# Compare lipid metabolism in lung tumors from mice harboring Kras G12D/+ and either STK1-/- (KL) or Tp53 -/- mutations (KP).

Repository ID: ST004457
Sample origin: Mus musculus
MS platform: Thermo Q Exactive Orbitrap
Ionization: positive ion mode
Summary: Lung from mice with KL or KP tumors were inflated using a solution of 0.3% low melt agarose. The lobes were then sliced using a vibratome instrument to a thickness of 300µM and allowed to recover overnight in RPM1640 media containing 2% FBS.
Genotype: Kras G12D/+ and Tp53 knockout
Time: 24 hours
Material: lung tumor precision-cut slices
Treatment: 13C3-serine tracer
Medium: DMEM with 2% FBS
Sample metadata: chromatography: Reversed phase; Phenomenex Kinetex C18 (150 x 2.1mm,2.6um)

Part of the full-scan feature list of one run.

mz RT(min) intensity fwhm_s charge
1710.464 14.85 8.5e5 20 -
720.687 14.86 2.3e6 7 1
589.556 14.86 2.1e6 10 1
946.698 14.86 6.9e5 7 -
676.660 14.87 6.7e6 6 1
930.751 14.87 4.5e6 22 1
624.593 14.87 4.3e6 10 1
607.566 14.87 2.3e6 16 1
828.684 14.87 1.3e6 11 -
846.755 14.87 8.5e5 19 -
945.695 14.87 6.6e5 13 -
1712.472 14.87 6.3e5 28 1
938.799 14.88 3.0e6 44 -
998.818 14.88 2.8e6 18 -
947.729 14.88 7.1e5 13 -
859.698 14.88 6.7e5 5 -
890.725 14.89 5.5e6 11 -
917.699 14.89 3.2e6 23 -
680.582 14.89 1.5e6 5 1
913.766 14.89 8.5e5 16 -
927.874 14.90 1.2e6 15 1
891.728 14.91 3.5e6 12 -
894.747 14.91 1.4e6 15 -
858.695 14.91 1.1e6 13 -
679.680 14.91 6.7e5 5 -
929.811 14.91 6.7e5 17 -
980.279 14.92 2.3e6 6 1
882.755 14.92 9.9e5 12 -
626.513 14.92 9.6e5 14 1
704.634 14.92 8.7e5 17 1
911.759 14.92 7.7e5 7 -
910.756 14.92 7.3e5 14 -
969.730 14.92 7.0e5 5 -
660.666 14.93 2.0e6 7 1
801.684 14.93 1.2e6 6 1
969.764 14.93 6.7e5 9 -
915.833 14.95 5.8e6 15 -
917.840 14.95 4.0e6 16 -
912.874 14.95 1.7e6 23 1
555.517 14.95 1.2e6 24 -
813.547 14.95 1.2e6 47 -
915.773 14.95 9.9e5 15 -
678.677 14.95 7.8e5 5 -
804.684 14.95 6.8e5 10 1
914.830 14.96 6.0e6 15 -
923.860 14.96 3.9e6 16 1
692.619 14.96 2.6e6 6 1
916.774 14.96 9.9e5 16 1
798.712 14.96 6.8e5 17 -
929.792 14.97 2.2e6 12 -
657.582 14.97 1.1e6 7 -
894.865 14.97 1.0e6 12 -
866.744 14.97 9.5e5 6 1
919.847 14.98 4.8e6 16 1
1447.956 14.98 8.9e5 8 1
1783.476 14.98 6.7e5 19 -
1786.490 14.98 6.3e5 23 -
918.843 14.98 3.4e6 16 -
916.837 14.98 3.3e6 16 -
1425.972 14.98 1.8e6 8 1
942.806 14.98 1.4e6 15 -
690.676 14.98 1.0e6 7 1
573.488 14.99 2.7e6 7 -
860.677 14.99 6.5e5 6 -
670.650 14.99 6.3e5 8 -
930.793 15.00 1.3e6 10 1
1440.991 15.01 4.4e6 7 1
1445.946 15.01 1.8e6 7 1
912.762 15.01 1.3e6 5 -
926.870 15.01 1.2e6 16 -
674.608 15.01 9.5e5 8 1
1423.965 15.02 3.7e6 8 1
914.770 15.02 1.3e6 16 -
841.715 15.02 8.9e5 10 -
971.709 15.02 7.8e5 7 -
712.681 15.03 3.0e6 7 1
554.514 15.03 3.0e6 25 -
941.802 15.03 2.0e6 18 -
990.943 15.03 7.8e5 15 -
833.739 15.03 6.7e5 6 -
779.747 15.03 6.3e5 16 -
668.655 15.04 1.5e6 8 1
574.491 15.04 1.0e6 9 -
830.700 15.04 1.6e6 8 1
650.609 15.04 8.5e5 4 -
551.504 15.05 3.1e6 34 -
985.805 15.05 6.5e5 14 -
682.671 15.07 2.9e6 8 1
1633.497 15.07 7.6e5 11 -
852.765 15.07 7.0e5 15 1
871.678 15.07 6.7e5 16 -
828.713 15.08 3.1e6 18 -
1515.008 15.08 6.7e5 7 1
1016.770 15.10 6.5e5 19 1
827.710 15.11 5.0e6 39 -
865.713 15.11 4.3e6 8 -
717.637 15.11 3.2e6 17 -
552.498 15.11 2.5e6 34 -
797.663 15.11 1.6e6 11 1
867.786 15.11 9.3e5 10 -
706.598 15.11 8.8e5 6 1
881.780 15.11 6.3e5 8 -
664.661 15.11 1.2e6 6 1
1630.487 15.11 7.2e5 15 1
1551.365 15.12 6.7e5 8 1
549.488 15.13 2.8e6 24 -
1554.377 15.13 1.7e6 7 1
716.634 15.14 6.7e6 17 -
709.692 15.15 2.8e6 7 -
688.600 15.15 2.3e6 6 1
1480.359 15.15 2.1e6 8 1
1553.377 15.15 1.0e6 7 -
908.710 15.15 6.5e5 9 -
1322.265 15.16 6.6e6 6 1
614.623 15.16 4.1e6 7 1
710.696 15.16 2.1e6 6 1
550.491 15.16 1.2e6 13 -
742.635 15.16 1.1e6 5 -
1532.394 15.16 9.2e5 8 1
1458.377 15.16 7.8e5 4 1
854.700 15.16 6.4e5 8 -
1477.348 15.17 1.9e6 7 1
1556.386 15.18 1.2e6 8 1
754.692 15.18 9.5e5 11 -
1455.367 15.18 6.5e5 7 1
1577.380 15.18 6.3e5 7 1
770.650 15.18 6.2e5 6 -
1534.402 15.19 8.2e5 5 1
1348.280 15.20 1.4e6 7 1
608.634 15.20 9.2e5 8 -
1531.393 15.20 7.1e5 7 -
1326.300 15.21 1.9e6 5 1
1491.007 15.21 1.0e6 7 1
623.504 15.21 9.4e5 7 -
1580.394 15.21 9.1e5 3 -
934.786 15.22 5.9e6 49 -
1473.973 15.22 1.6e6 11 1
937.796 15.23 4.0e6 44 -
936.793 15.23 1.5e6 21 -
778.744 15.23 8.3e5 30 -
1506.375 15.23 7.4e5 6 -
880.777 15.24 9.2e5 22 -
641.642 15.24 7.2e5 5 -
1503.364 15.24 6.5e5 7 -
718.634 15.25 2.0e6 8 1
735.708 15.25 1.1e6 6 -
640.640 15.25 1.0e6 6 -
868.740 15.25 6.0e6 16 1
1471.962 15.25 3.7e6 9 1
565.556 15.25 3.0e6 7 1
988.918 15.25 1.2e6 18 -
714.617 15.25 8.6e5 8 -
943.817 15.25 8.1e5 14 -
987.812 15.25 7.0e5 4 -
583.566 15.26 3.2e6 6 1
1374.296 15.26 7.8e5 4 1
871.753 15.27 7.5e5 16 -
953.818 15.28 6.6e6 46 -
1352.373 15.28 4.6e6 10 1
1350.373 15.28 3.4e6 11 -
842.744 15.28 1.8e6 6 -
844.751 15.28 1.1e6 5 1
603.535 15.29 8.5e5 17 -
904.775 15.30 2.4e6 16 1
1351.374 15.31 4.4e6 12 -
1040.770 15.31 1.9e6 9 1
852.645 15.32 9.4e5 8 -
1025.827 15.32 9.3e5 17 -
650.609 15.32 7.8e5 5 -
952.777 15.32 4.9e6 14 1
634.650 15.32 2.8e6 5 1
1354.371 15.32 2.4e6 12 1
940.809 15.32 9.6e5 15 -
906.751 15.33 5.2e6 16 1
919.716 15.33 1.8e6 15 -
983.874 15.33 1.5e6 19 1
920.311 15.33 7.8e5 7 -
921.312 15.33 7.5e5 7 1
694.598 15.33 6.5e5 7 -
982.878 15.34 7.0e5 37 -
1007.875 15.35 7.9e5 21 -
848.683 15.36 6.7e5 11 -
937.668 15.36 6.2e5 10 -
903.742 15.37 6.2e6 18 -
921.694 15.37 2.4e6 10 1
1004.864 15.37 1.4e6 23 -
912.833 15.37 8.5e5 13 -
956.767 15.38 1.8e6 37 -
647.459 15.39 2.8e6 6 1
847.679 15.39 1.1e6 16 -
796.667 15.39 6.2e5 8 -
954.848 15.40 6.4e6 24 1
986.911 15.40 3.3e6 41 1
980.864 15.40 2.6e6 35 1
647.558 15.40 1.5e6 7 1
979.852 15.40 1.3e6 17 -
909.789 15.40 1.3e6 14 -
908.758 15.40 1.2e6 16 -
854.746 15.40 7.3e5 6 -
922.726 15.41 1.9e6 18 -
